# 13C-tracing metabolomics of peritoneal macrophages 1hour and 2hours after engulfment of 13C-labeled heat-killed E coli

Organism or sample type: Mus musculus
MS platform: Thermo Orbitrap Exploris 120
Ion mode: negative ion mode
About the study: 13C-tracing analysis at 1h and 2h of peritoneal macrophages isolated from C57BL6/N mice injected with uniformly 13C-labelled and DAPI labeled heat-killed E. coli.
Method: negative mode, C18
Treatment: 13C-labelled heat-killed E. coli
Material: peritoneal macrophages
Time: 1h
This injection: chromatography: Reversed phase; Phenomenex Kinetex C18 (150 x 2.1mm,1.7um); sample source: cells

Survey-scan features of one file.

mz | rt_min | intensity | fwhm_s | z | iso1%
145.963 | 0.03 | 1.2e6 | 2 | - | -
116.929 | 0.07 | 1.8e6 | 2 | - | -
145.963 | 0.09 | 1.3e6 | 1 | - | -
116.929 | 0.10 | 1.8e6 | 3 | - | -
145.963 | 0.11 | 1.3e6 | 1 | - | -
116.929 | 0.16 | 1.8e6 | 4 | - | -
145.963 | 0.21 | 1.3e6 | 5 | - | -
116.929 | 0.24 | 1.8e6 | 1 | - | -
116.929 | 0.25 | 1.8e6 | 1 | - | -
116.929 | 0.26 | 1.8e6 | 2 | - | -
145.963 | 0.33 | 1.3e6 | 2 | - | -
116.929 | 0.34 | 1.8e6 | 3 | - | -
145.963 | 0.36 | 1.2e6 | 2 | - | -
116.929 | 0.38 | 1.8e6 | 3 | - | -
145.963 | 0.39 | 1.3e6 | 4 | - | -
145.963 | 0.44 | 1.2e6 | 2 | - | -
116.929 | 0.45 | 1.8e6 | 2 | - | -
116.929 | 0.47 | 1.7e6 | 1 | - | -
116.929 | 0.47 | 1.9e6 | 3 | - | -
318.512 | 0.51 | 1.4e6 | 2 | 1 | 4
145.963 | 0.51 | 1.7e6 | 2 | - | -
344.005 | 0.51 | 1.4e6 | 1 | 1 | 11
695.014 | 0.51 | 8.1e5 | 1 | 1 | 57
347.003 | 0.51 | 2.8e7 | 2 | 1 | 9
348.001 | 0.51 | 8.3e6 | 3 | - | -
345.003 | 0.51 | 2.5e6 | 2 | 1 | 11
172.998 | 0.51 | 2.2e6 | 2 | - | -
677.041 | 0.51 | 2.2e6 | 2 | - | -
350.996 | 0.51 | 1.5e6 | 2 | - | -
679.035 | 0.51 | 8.7e5 | 2 | 1 | 30
173.996 | 0.51 | 8.7e5 | 2 | 2 | 15
145.038 | 0.52 | 3.9e6 | 2 | - | -
639.094 | 0.52 | 2.9e6 | 2 | 1 | 46
174.041 | 0.52 | 2.4e6 | 1 | - | -
184.986 | 0.52 | 2.4e6 | 1 | - | -
123.043 | 0.52 | 1.1e6 | 2 | - | -
291.083 | 0.52 | 2.1e8 | 2 | 1 | 11
191.020 | 0.52 | 2.3e7 | 2 | 1 | 7
391.009 | 0.52 | 2.9e6 | 3 | 1 | 13
338.989 | 0.52 | 1.7e6 | 3 | 1 | 9
